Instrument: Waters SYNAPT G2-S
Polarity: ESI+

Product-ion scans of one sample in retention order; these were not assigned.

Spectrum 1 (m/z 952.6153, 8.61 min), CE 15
<mz>950.3812 948.1294 946.3586 937.3557 933.1386 927.1673 908.4791 873.8309 868.2391 816.9506 814.4303 791.4507 120.0807 84.0819</mz>
<height>567 837 815 999 582 554 652 675 714 562 559 768 696 708</height>

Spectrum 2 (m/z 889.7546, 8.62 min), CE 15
<mz>888.1628 887.8596 872.8585 864.7888 854.3435 847.5724 831.6094 804.8672 793.7220 733.9928 129.1024 120.0807 110.0715 86.0974</mz>
<height>753 699 635 698 687 603 608 581 711 999 839 967 612 890</height>

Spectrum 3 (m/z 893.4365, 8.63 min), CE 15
<mz>890.5867 877.1760 874.5273 842.7558 841.9722 796.4429 779.1919 778.9268 489.3426 170.0714 166.8058 120.0805 85.1000 56.0631</mz>
<height>653 899 730 774 656 771 999 664 630 751 629 825 946 630</height>

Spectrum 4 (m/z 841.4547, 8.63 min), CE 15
<mz>839.7097 839.0892 835.3621 804.3896 791.9562 763.7372 759.1536 729.2770 706.7478 129.1030 120.0803 94.9763 86.0973 84.0809</mz>
<height>373 555 397 375 585 364 590 767 529 941 925 420 999 718</height>

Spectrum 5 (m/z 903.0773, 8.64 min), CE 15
<mz>899.7497 894.1962 892.6845 887.9547 879.0997 871.1915 867.0534 859.2807 849.5352 808.6950 805.2067 800.2068 796.1969 120.0808</mz>
<height>829 620 580 750 832 695 654 719 829 661 581 731 999 886</height>

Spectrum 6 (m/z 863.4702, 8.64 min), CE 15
<mz>860.2719 858.3392 856.3872 853.4159 842.6075 831.9647 793.3204 777.1379 753.6588 752.3216 731.0901 712.3834 129.1015 70.0651</mz>
<height>465 577 999 632 449 792 424 659 419 485 449 797 420 544</height>

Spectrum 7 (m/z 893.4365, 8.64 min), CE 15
<mz>880.5724 876.6161 871.2506 861.5675 859.7941 827.0469 800.6382 788.1757 685.4879 129.1027 120.0810 86.0967 84.0814 70.0652</mz>
<height>568 760 631 590 623 999 689 730 658 636 694 710 676 624</height>

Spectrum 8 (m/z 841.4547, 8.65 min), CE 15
<mz>839.3550 835.6885 812.6145 765.5254 764.0565 759.1598 755.6299 739.0391 717.9321 136.0766 129.1019 120.0816 110.0726 86.0966</mz>
<height>522 449 458 422 463 513 822 405 441 420 999 632 450 695</height>

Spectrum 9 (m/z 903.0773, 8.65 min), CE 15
<mz>901.2672 897.0605 892.5330 890.4887 858.7513 857.0874 856.7737 856.6860 836.3340 818.1215 789.8297 782.5000 120.0811 86.0969</mz>
<height>425 441 560 454 444 467 392 652 684 938 999 407 473 689</height>

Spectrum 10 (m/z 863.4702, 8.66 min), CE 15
<mz>861.9315 860.8035 848.3964 819.2260 815.1099 772.2756 769.7133 742.9177 709.7182 697.5048 136.0760 129.1031 120.0829 86.0968</mz>
<height>812 685 709 860 759 728 708 901 999 719 713 752 606 700</height>

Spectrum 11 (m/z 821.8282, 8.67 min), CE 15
<mz>812.4481 799.7703 788.8182 760.7756 741.7894 733.3384 728.7682 239.2634 166.8792 120.0816 79.9619 79.0587 66.8964 58.9738</mz>
<height>954 915 774 754 660 834 835 999 728 710 877 663 962 828</height>

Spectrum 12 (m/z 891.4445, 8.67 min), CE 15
<mz>879.4554 872.2820 864.3831 863.8942 862.2522 823.4519 819.2198 802.9033 793.9778 761.0640 133.9352 129.1022 86.0974 84.0804</mz>
<height>439 828 479 579 441 852 621 659 461 658 712 999 821 615</height>

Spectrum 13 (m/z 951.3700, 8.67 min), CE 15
<mz>947.7248 943.4451 934.8231 907.8167 903.8206 895.0242 868.2844 849.0745 839.4605 824.9394 775.5175 120.0814 93.0231 92.8977</mz>
<height>576 706 672 598 999 590 702 837 596 815 997 588 638 967</height>

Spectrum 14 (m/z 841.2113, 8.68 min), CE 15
<mz>826.2540 802.7705 801.1242 782.2148 781.7564 769.0457 751.3785 704.9592 631.4066 136.0757 129.1035 120.0820 86.0968 84.0808</mz>
<height>410 528 686 481 419 999 550 604 410 411 822 912 817 540</height>

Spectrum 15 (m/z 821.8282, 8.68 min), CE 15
<mz>818.7828 803.4356 782.6479 780.0222 774.6476 752.1544 735.4702 734.0419 713.8605 707.4703 129.1023 120.0821 86.0974 84.0813</mz>
<height>464 428 502 450 420 434 604 539 530 686 694 623 999 518</height>

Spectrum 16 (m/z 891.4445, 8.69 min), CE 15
<mz>887.8493 874.4254 870.6057 867.1257 864.3024 851.1436 819.9717 795.6530 782.1414 715.8585 136.0758 129.1026 120.0816 86.0962</mz>
<height>875 994 809 999 626 631 487 845 529 510 648 883 681 619</height>

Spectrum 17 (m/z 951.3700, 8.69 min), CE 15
<mz>946.4938 945.6196 941.7501 941.3968 937.2275 936.4679 927.8907 922.3825 905.7443 855.4034 847.7025 129.1039 120.0810 86.0969</mz>
<height>639 515 677 578 943 999 692 728 797 583 520 620 501 711</height>

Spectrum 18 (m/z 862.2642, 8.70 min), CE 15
<mz>858.9202 855.7252 837.8868 831.2886 802.7996 793.6000 720.7321 297.2064 126.8856 118.9254 96.1078 84.0588 78.9122 69.0650</mz>
<height>608 485 563 999 552 599 636 682 482 624 517 789 575 493</height>

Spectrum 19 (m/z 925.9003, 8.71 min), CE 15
<mz>912.1319 911.1304 908.4877 900.9210 888.2792 886.1668 882.5338 876.4592 862.7916 859.8322 857.6379 847.0431 842.0955 120.0813</mz>
<height>617 600 619 609 724 541 773 645 534 612 999 615 764 522</height>

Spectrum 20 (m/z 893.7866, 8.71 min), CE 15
<mz>890.5127 869.6079 850.6912 850.0649 849.4839 848.6074 839.1082 817.1736 787.3514 772.7446 136.0754 129.1027 120.0805 86.0959</mz>
<height>999 470 594 427 414 791 456 452 404 542 420 681 475 460</height>

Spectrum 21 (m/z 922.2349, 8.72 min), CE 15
<mz>920.7166 914.8260 910.9209 876.5568 876.3209 875.8597 829.2564 805.8639 775.5126 675.6906 303.7110 136.0769 129.1029 120.0806</mz>
<height>464 716 559 440 450 848 547 628 509 599 999 566 607 471</height>

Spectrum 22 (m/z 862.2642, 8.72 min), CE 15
<mz>860.0538 851.6860 850.0585 844.7776 842.4282 838.5137 830.8997 793.8550 751.4951 744.4221 682.2698 129.1026 120.0810 70.0647</mz>
<height>566 815 586 999 726 823 815 747 580 902 564 596 665 668</height>

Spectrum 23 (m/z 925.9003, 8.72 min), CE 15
<mz>922.8721 921.7708 904.4980 898.1473 895.9449 888.3309 880.5839 850.4581 848.6013 838.8442 837.2505 823.9053 763.7493 86.0965</mz>
<height>433 415 410 679 751 999 573 428 497 404 414 453 392 444</height>

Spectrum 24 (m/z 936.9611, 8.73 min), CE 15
<mz>933.9531 932.8593 919.1456 915.8154 912.7161 906.7998 904.8067 904.5140 887.4335 869.8694 867.7264 865.2406 838.6779 823.9815</mz>
<height>643 580 550 775 645 642 486 620 999 700 560 497 565 872</height>

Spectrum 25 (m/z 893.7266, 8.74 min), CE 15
<mz>889.1657 883.4836 854.7903 842.1750 837.8705 835.9916 815.9319 809.8582 772.7080 770.2292 355.1173 144.1428 83.9966 78.9872</mz>
<height>792 859 944 930 930 707 926 723 743 999 898 853 748 921</height>

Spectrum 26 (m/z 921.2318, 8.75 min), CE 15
<mz>918.3442 916.8232 915.1005 907.3846 900.6125 894.0907 893.0182 850.9818 839.0787 817.4765 804.7839 755.5856 120.0813 95.8815</mz>
<height>964 595 606 999 513 552 774 528 984 555 612 610 468 765</height>

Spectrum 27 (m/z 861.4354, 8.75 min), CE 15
<mz>849.2836 848.2706 847.5623 836.4802 826.8718 818.6643 794.3896 792.1089 761.3747 136.0753 129.1018 120.0804 86.0970 84.0804</mz>
<height>673 699 712 618 999 608 695 614 772 653 859 850 672 600</height>

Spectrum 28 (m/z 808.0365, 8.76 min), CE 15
<mz>805.8448 803.5033 800.3260 799.0972 796.9481 788.7016 788.6793 769.5395 753.2964 736.4578 736.0135 129.1014 120.0799 86.0965</mz>
<height>561 700 919 684 767 687 561 614 656 797 999 974 587 598</height>

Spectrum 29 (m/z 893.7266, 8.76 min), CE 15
<mz>893.7397 880.5844 872.9340 835.0663 833.4325 820.8052 820.3367 804.9086 136.0758 129.1030 120.0810 105.0662 86.0976 84.0806</mz>
<height>912 518 630 714 717 902 632 661 601 745 715 999 727 718</height>

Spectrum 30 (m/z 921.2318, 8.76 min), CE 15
<mz>919.1465 916.5667 903.8652 897.9907 894.8643 894.3323 885.8032 876.8339 873.1857 870.3982 846.0319 831.7049 825.0994 813.1682</mz>
<height>509 870 999 704 503 858 522 575 628 511 930 507 487 481</height>

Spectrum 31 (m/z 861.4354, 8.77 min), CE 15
<mz>857.8338 855.3104 850.5045 848.6060 845.1769 843.6248 815.6312 815.3680 808.8640 788.9410 778.0515 761.5757 690.1328 84.0811</mz>
<height>959 638 649 999 896 802 579 762 625 903 908 563 590 643</height>

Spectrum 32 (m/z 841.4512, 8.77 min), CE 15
<mz>836.9341 830.2304 828.0893 819.4464 816.0842 811.7512 733.3374 723.8660 136.0762 129.1029 120.0799 86.0965 84.0805 70.0655</mz>
<height>753 712 646 567 879 578 521 559 560 999 486 531 688 450</height>

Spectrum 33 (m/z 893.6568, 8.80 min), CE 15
<mz>891.6631 891.0762 890.4727 886.5156 863.9352 861.8673 856.8033 843.9946 835.0942 818.5754 809.6867 136.0776 129.1027 120.0808</mz>
<height>941 644 522 636 629 990 516 536 750 919 726 501 999 841</height>

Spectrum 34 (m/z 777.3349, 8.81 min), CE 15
<mz>772.1164 759.2613 754.4757 747.7664 744.0399 738.9294 737.7679 705.0543 692.3599 683.1105 136.0761 129.1012 120.0807 84.0812</mz>
<height>403 703 820 557 490 403 660 999 499 483 589 565 735 698</height>

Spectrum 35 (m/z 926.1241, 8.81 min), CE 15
<mz>924.2949 915.8181 915.3334 911.0068 901.3802 893.8174 893.3865 888.7127 883.7137 872.2390 867.0804 829.3138 822.8258 812.4261</mz>
<height>999 448 555 704 487 449 551 508 551 438 431 463 423 415</height>

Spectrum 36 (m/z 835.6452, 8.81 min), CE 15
<mz>831.5103 828.4300 825.3347 818.9084 818.5652 817.1329 812.1760 805.3599 766.2940 751.2847 730.9009 136.0758 129.1031 120.0811</mz>
<height>848 708 581 759 999 814 867 783 674 622 616 596 999 764</height>

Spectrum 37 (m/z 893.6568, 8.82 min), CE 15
<mz>891.7267 889.8237 881.0208 879.1956 879.0537 879.0016 874.5049 794.3887 788.0758 780.2294 129.1026 120.0818 86.0967 84.0811</mz>
<height>999 613 582 644 548 597 711 623 823 696 800 850 827 633</height>

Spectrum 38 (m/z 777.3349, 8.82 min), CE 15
<mz>772.1255 770.1390 761.9934 739.1016 738.3930 714.7478 710.0911 136.0773 129.1021 120.0801 110.0719 86.0967 84.0819 70.0656</mz>
<height>523 567 760 500 537 806 638 740 992 999 517 750 871 477</height>

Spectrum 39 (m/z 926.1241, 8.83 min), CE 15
<mz>923.2450 919.1391 917.7614 916.9935 916.4144 912.6039 911.5242 898.7913 886.7272 879.7988 878.0177 875.7386 834.0606 136.0761</mz>
<height>455 410 526 507 999 665 541 536 437 503 455 505 484 415</height>

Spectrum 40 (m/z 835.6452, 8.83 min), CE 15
<mz>814.4352 806.7648 791.9631 777.3348 771.4500 770.2720 765.7809 765.5637 764.7508 129.1028 120.0809 110.0722 86.0968 70.0648</mz>
<height>442 999 455 435 545 440 665 562 445 828 596 655 642 507</height>

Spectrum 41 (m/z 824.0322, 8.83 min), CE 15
<mz>822.1128 815.0789 810.2017 809.5348 784.5392 740.3676 690.3758 672.9786 648.1901 226.1210 136.0757 129.1027 86.0962 84.0812</mz>
<height>611 489 476 448 563 757 448 600 563 518 586 677 999 486</height>

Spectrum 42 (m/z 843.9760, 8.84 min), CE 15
<mz>824.1580 812.8963 801.0872 796.7056 751.1710 751.0569 749.4952 156.1921 154.8364 120.0810 110.1335 71.9179 70.0093 58.9140</mz>
<height>976 607 999 731 866 686 887 950 738 626 691 735 753 828</height>

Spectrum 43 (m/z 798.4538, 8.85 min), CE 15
<mz>796.4360 790.8132 779.7946 779.7350 772.1189 758.3854 757.7024 745.7937 728.4213 578.6170 136.0752 129.1018 120.0813 86.0956</mz>
<height>678 722 602 482 522 999 465 539 897 974 786 643 798 449</height>

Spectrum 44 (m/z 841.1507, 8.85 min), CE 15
<mz>836.4664 824.9959 803.1808 759.0776 717.9289 717.4297 619.3827 192.1505 136.0760 129.1025 120.0820 86.0961 84.0813 70.0653</mz>
<height>490 484 726 596 561 648 979 928 625 783 999 912 757 793</height>

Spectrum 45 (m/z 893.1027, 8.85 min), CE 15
<mz>891.4087 888.2778 881.7751 878.0493 877.4113 873.6571 866.3632 863.0051 743.3625 136.0756 120.0818 86.0971 84.0808 84.0442</mz>
<height>502 929 593 532 498 504 526 529 519 592 999 582 643 494</height>

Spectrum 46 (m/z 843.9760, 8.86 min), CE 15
<mz>836.1642 829.3673 824.4761 821.6553 813.3641 799.5089 788.7075 729.6957 706.8437 682.3707 136.0761 120.0804 84.0811 70.0656</mz>
<height>999 630 798 550 728 675 548 725 654 565 824 570 692 639</height>

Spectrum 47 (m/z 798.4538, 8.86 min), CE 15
<mz>789.8064 787.2224 781.7849 775.7013 766.4327 758.7310 747.5335 717.3721 714.7421 663.4741 136.0768 129.1034 120.0809 86.0960</mz>
<height>609 627 721 879 625 529 576 524 664 754 621 633 999 793</height>

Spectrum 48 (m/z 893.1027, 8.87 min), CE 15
<mz>889.0479 884.3183 880.3140 869.5734 861.9054 849.9879 830.3520 811.4050 791.9797 738.4343 129.1020 120.0818 86.0965 84.0815</mz>
<height>931 568 836 706 668 824 999 589 663 618 592 755 613 782</height>

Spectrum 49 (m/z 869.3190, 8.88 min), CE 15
<mz>864.0200 856.6874 848.3263 826.4307 819.0392 787.2370 784.2640 751.3835 316.2628 167.9251 115.0480 104.0521 99.9249 54.9201</mz>
<height>845 674 839 960 777 708 722 747 999 562 806 914 799 595</height>

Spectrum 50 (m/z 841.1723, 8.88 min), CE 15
<mz>838.3138 830.4689 830.2051 830.0792 824.4932 816.7207 800.2343 780.1632 766.1209 136.0760 129.1018 120.0812 96.0593 86.0963</mz>
<height>518 533 516 607 465 471 431 999 503 523 559 562 687 681</height>

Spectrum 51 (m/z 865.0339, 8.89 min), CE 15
<mz>862.6658 861.0336 852.2921 833.4415 832.5053 830.1077 788.9901 785.6414 776.4529 315.3346 136.0759 129.1024 86.0965 84.0811</mz>
<height>424 676 490 399 404 541 474 529 394 999 561 444 619 416</height>

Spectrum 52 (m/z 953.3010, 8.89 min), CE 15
<mz>953.2972 950.1136 941.7325 933.9239 896.2439 883.3809 857.2447 842.8542 824.4971 813.3040 783.4135 774.3421 760.4477 129.1020</mz>
<height>497 485 664 999 572 464 725 460 497 527 486 646 501 523</height>

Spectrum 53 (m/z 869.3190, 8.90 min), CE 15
<mz>858.0554 857.5947 854.2313 853.8809 853.1751 841.4127 837.8318 836.5824 824.9424 800.7126 727.5823 129.1022 120.0815 86.0969</mz>
<height>616 554 480 544 486 685 654 451 506 999 519 482 667 636</height>

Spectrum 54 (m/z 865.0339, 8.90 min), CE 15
<mz>862.1239 855.5666 849.0930 837.2551 806.5883 803.7404 802.9010 789.3831 773.1395 136.0758 129.1016 120.0817 86.0963 84.0810</mz>
<height>692 636 754 716 977 795 650 942 999 916 616 672 678 610</height>

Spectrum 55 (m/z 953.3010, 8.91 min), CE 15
<mz>953.2963 948.6194 947.2134 947.1461 942.2899 942.0073 937.9456 919.8254 895.2434 859.4019 831.7242 800.8798 787.0989 120.0809</mz>
<height>611 779 603 583 638 603 999 775 633 688 780 578 675 646</height>

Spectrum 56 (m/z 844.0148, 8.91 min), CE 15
<mz>844.0046 837.0250 833.9563 833.2186 804.7969 790.4732 748.2805 731.9446 727.8068 695.4789 658.7722 129.1028 120.0817 86.0966</mz>
<height>694 781 728 675 768 826 688 908 706 762 823 999 881 902</height>

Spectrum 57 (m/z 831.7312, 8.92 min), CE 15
<mz>830.1861 829.0228 820.6971 811.7314 804.6755 715.3055 708.8140 692.9828 645.0606 413.1662 136.0756 129.1032 86.0965 70.0646</mz>
<height>999 547 620 502 965 508 522 791 736 509 633 531 907 586</height>

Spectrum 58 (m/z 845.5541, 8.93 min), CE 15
<mz>843.1452 843.0146 842.3786 839.9493 822.7656 820.2409 813.5472 812.7308 811.1926 803.1734 735.4908 707.4092 129.1032 120.0800</mz>
<height>736 492 505 523 693 632 999 572 717 509 523 510 590 657</height>

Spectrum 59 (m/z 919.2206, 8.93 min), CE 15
<mz>898.2909 895.4796 888.6375 888.0906 883.1275 881.3102 861.6783 818.8964 787.2353 749.3929 585.9222 136.0760 129.1019 120.0809</mz>
<height>999 501 730 699 579 529 517 584 497 495 619 559 622 826</height>

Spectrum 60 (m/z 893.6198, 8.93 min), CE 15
<mz>891.8986 868.8806 862.3854 858.1713 853.0163 827.1506 824.9986 822.2469 780.9379 576.1181 129.1019 120.0804 86.0974 84.0810</mz>
<height>999 915 687 868 868 753 696 749 879 748 809 689 901 665</height>

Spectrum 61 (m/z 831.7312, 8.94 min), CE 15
<mz>826.4327 825.7307 825.4183 815.4216 811.1769 809.6409 725.1614 136.0762 129.1032 120.0818 110.0714 86.0969 84.0809 70.0656</mz>
<height>564 999 662 649 580 447 464 709 602 672 534 815 623 659</height>

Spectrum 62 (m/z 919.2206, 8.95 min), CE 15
<mz>916.5801 915.4715 914.5170 913.2681 911.4222 895.1099 884.8450 884.0828 858.3121 811.2473 806.0501 726.0788 637.9535 120.0813</mz>
<height>537 494 583 479 503 626 633 511 672 771 746 999 509 778</height>

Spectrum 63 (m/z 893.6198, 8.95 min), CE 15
<mz>890.8627 888.1210 883.3551 882.4703 879.5469 878.2037 875.3635 868.3552 837.0856 793.9208 136.0756 129.1044 120.0813 86.0963</mz>
<height>831 605 999 839 503 766 550 544 628 655 502 535 506 565</height>

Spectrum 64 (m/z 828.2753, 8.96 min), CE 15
<mz>821.4114 815.6313 796.8264 783.8921 749.9736 746.7268 728.0435 721.8062 650.2064 273.8784 91.8667 74.9824 62.9855 57.9657</mz>
<height>733 772 734 787 815 702 716 999 689 897 911 664 657 851</height>

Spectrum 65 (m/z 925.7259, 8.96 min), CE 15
<mz>923.6906 923.4113 921.9374 921.5699 908.7850 891.0584 875.8798 856.2751 820.0931 793.5272 760.2745 129.1020 120.0817 86.0962</mz>
<height>553 541 784 766 844 704 622 999 587 552 563 519 621 521</height>

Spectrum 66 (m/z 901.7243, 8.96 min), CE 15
<mz>896.9760 892.8449 892.7250 887.0205 874.4637 873.1184 870.0242 848.8977 840.2670 815.7341 809.1301 770.7167 749.2731 84.0809</mz>
<height>459 460 999 615 431 436 458 449 808 587 458 490 468 480</height>

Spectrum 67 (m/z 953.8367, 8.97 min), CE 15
<mz>949.7982 935.6496 924.8529 916.9573 915.1939 904.7474 890.2672 874.7507 839.9282 836.2712 763.9529 762.4053 741.9254 129.1025</mz>
<height>834 681 999 472 493 525 451 543 414 528 624 666 424 671</height>

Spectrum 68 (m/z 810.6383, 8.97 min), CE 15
<mz>801.5319 801.2915 792.1426 779.8063 722.1929 715.0284 675.8395 674.6183 670.3558 236.1834 129.1027 86.0966 84.0817 70.0653</mz>
<height>662 611 598 587 660 799 744 576 824 673 999 884 604 715</height>

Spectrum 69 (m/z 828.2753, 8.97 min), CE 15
<mz>817.1766 817.1205 809.5649 808.9916 799.9310 774.6657 769.4425 747.8110 719.2906 675.3054 662.4542 129.1040 120.0800 86.0967</mz>
<height>628 625 650 638 640 999 775 603 758 715 884 641 765 865</height>

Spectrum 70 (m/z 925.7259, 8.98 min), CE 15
<mz>921.9339 920.9377 910.2042 904.2510 899.7620 883.3781 879.2853 867.2762 863.7985 844.4728 835.3992 824.9360 819.6864 281.0520</mz>
<height>464 583 760 514 669 995 429 474 617 439 999 681 450 516</height>

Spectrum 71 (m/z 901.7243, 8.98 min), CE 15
<mz>900.0260 897.4915 892.9750 890.4628 885.8604 863.7775 842.2342 803.6652 796.0907 773.9874 186.1040 129.1033 120.0805 86.0969</mz>
<height>622 819 585 719 804 646 946 758 770 748 999 888 586 648</height>

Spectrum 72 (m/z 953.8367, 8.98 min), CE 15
<mz>951.8536 951.4384 948.9509 948.0811 942.4735 941.8459 936.0920 927.0853 926.7051 915.1149 900.9496 893.5765 792.9302 86.0966</mz>
<height>444 443 521 999 606 398 441 433 390 483 433 501 390 388</height>

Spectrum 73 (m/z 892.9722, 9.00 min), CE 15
<mz>880.8011 868.1864 865.0472 856.6806 820.1068 777.4557 776.0842 455.2118 129.1028 105.9810 87.9817 82.9103 69.9787 61.0835</mz>
<height>800 732 702 797 730 999 750 803 801 780 959 744 769 816</height>

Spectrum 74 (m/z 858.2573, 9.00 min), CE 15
<mz>856.2669 853.1988 851.7271 849.3982 847.2776 843.4187 827.5873 824.1266 755.7064 739.8961 680.8871 630.1030 129.1030 120.0809</mz>
<height>440 409 416 726 443 478 977 710 472 432 460 522 999 903</height>

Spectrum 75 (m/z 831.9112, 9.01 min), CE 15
<mz>825.2259 820.4532 819.3087 814.9240 814.9064 803.0975 799.9110 796.1507 782.8005 749.2253 136.0758 129.1024 120.0807 86.0962</mz>
<height>527 611 518 865 999 516 460 755 512 466 432 680 677 458</height>

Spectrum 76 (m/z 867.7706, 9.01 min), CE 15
<mz>866.2040 864.3513 860.2375 859.7339 858.9006 854.1727 814.8417 809.6071 786.3550 780.6781 749.9130 592.5396 235.9852 136.0759</mz>
<height>363 372 704 740 398 458 622 999 467 849 499 354 521 393</height>

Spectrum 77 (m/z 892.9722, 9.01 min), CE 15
<mz>891.1695 890.7824 886.8678 886.1633 879.1332 871.3139 869.0253 863.8885 858.4074 761.9985 724.0805 129.1031 120.0814 86.0963</mz>
<height>737 618 595 570 576 677 589 687 650 633 553 999 723 550</height>

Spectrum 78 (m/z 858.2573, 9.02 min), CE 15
<mz>852.6480 845.1738 840.5733 836.3961 835.1270 832.7262 831.5037 825.4885 823.4302 800.2659 136.0764 129.1027 120.0814 86.0964</mz>
<height>535 420 561 464 999 517 624 636 561 800 496 438 636 869</height>

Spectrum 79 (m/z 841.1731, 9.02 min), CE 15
<mz>839.3112 837.7159 833.3410 820.7700 807.3970 804.7780 789.7554 783.4563 757.7230 626.0784 136.0757 129.1021 120.0810 84.0816</mz>
<height>999 457 421 524 861 588 440 523 449 411 482 812 673 440</height>

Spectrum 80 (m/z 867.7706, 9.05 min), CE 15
<mz>864.2817 859.0436 850.3362 847.9814 825.1999 823.4396 813.4515 803.2416 802.5895 695.3567 129.1026 120.0808 86.0963 84.0809</mz>
<height>500 608 622 877 520 539 477 650 999 675 559 713 459 476</height>

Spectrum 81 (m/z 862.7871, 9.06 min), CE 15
<mz>850.7346 846.6743 816.9044 815.0351 796.9602 791.4354 764.3953 740.3059 608.8748 322.3865 201.9119 77.0222 63.0424 55.9184</mz>
<height>577 507 482 692 598 720 486 999 798 653 476 561 643 486</height>

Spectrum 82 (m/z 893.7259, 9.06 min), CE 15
<mz>890.4213 890.1561 889.7177 880.7004 879.4618 877.3500 872.4427 869.8109 805.6716 136.0765 129.1031 120.0807 86.0971 84.0814</mz>
<height>640 456 579 521 493 999 502 452 460 500 752 514 963 526</height>

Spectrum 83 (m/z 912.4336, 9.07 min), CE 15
<mz>901.4182 896.9244 885.3505 879.7443 878.6283 875.4410 867.9439 852.1597 850.0967 821.9584 808.7219 806.8879 781.0723 752.6005</mz>
<height>498 476 605 999 479 535 936 658 496 507 543 571 526 616</height>

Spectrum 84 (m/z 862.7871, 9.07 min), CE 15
<mz>858.8779 858.7146 858.4717 858.3369 847.2039 836.6549 818.7309 814.2305 800.2090 794.2537 791.5842 129.1035 120.0804 86.0970</mz>
<height>631 915 925 802 637 569 639 799 999 682 577 727 932 861</height>

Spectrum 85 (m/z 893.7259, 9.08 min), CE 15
<mz>893.7130 891.9683 885.6057 884.9473 884.1735 870.3843 869.4036 853.0981 838.9134 831.8052 801.4896 734.1245 86.0963 84.0807</mz>
<height>485 797 770 432 870 757 376 621 409 528 999 396 551 421</height>

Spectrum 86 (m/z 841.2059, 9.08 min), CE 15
<mz>837.4979 836.4509 830.5198 823.8066 823.6459 816.7498 773.8615 692.0406 622.7953 136.0757 129.1021 120.0810 86.0965 84.0812</mz>
<height>834 672 912 621 440 517 460 755 472 790 850 999 744 529</height>

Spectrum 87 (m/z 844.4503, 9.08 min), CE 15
<mz>836.6974 832.8647 817.2643 816.9642 788.8123 782.4800 781.2067 762.1171 716.7743 183.1506 136.0749 120.0811 86.0965 84.0801</mz>
<height>699 513 620 574 825 559 947 999 634 573 543 822 671 586</height>

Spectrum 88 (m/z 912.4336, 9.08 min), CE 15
<mz>910.6439 910.1693 910.1116 906.6215 904.4702 902.7045 900.1749 893.4399 884.6557 882.1567 874.0902 824.4445 172.1667 120.0813</mz>
<height>512 603 556 508 463 941 553 604 606 419 520 570 999 528</height>

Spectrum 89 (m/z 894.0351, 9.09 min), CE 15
<mz>882.7446 865.1390 861.8646 849.0008 794.6297 783.3420 759.7327 759.2545 755.9365 185.9471 141.0726 114.8406 86.0964 58.0420</mz>
<height>999 855 808 568 621 731 880 549 554 556 979 659 547 597</height>

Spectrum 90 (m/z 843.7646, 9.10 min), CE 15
<mz>836.9062 835.2844 835.1907 831.2872 822.4407 816.0079 759.6063 757.4332 718.0384 136.0757 129.1027 120.0815 110.0713 84.0806</mz>
<height>876 999 540 539 524 647 497 557 489 500 543 802 529 629</height>

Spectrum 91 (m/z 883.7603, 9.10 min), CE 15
<mz>872.7970 863.2363 862.8691 860.9944 855.8180 846.5021 845.8918 824.0747 822.6339 813.9086 785.7153 129.1021 120.0809 86.0964</mz>
<height>781 815 696 551 852 999 660 591 757 781 636 813 975 773</height>
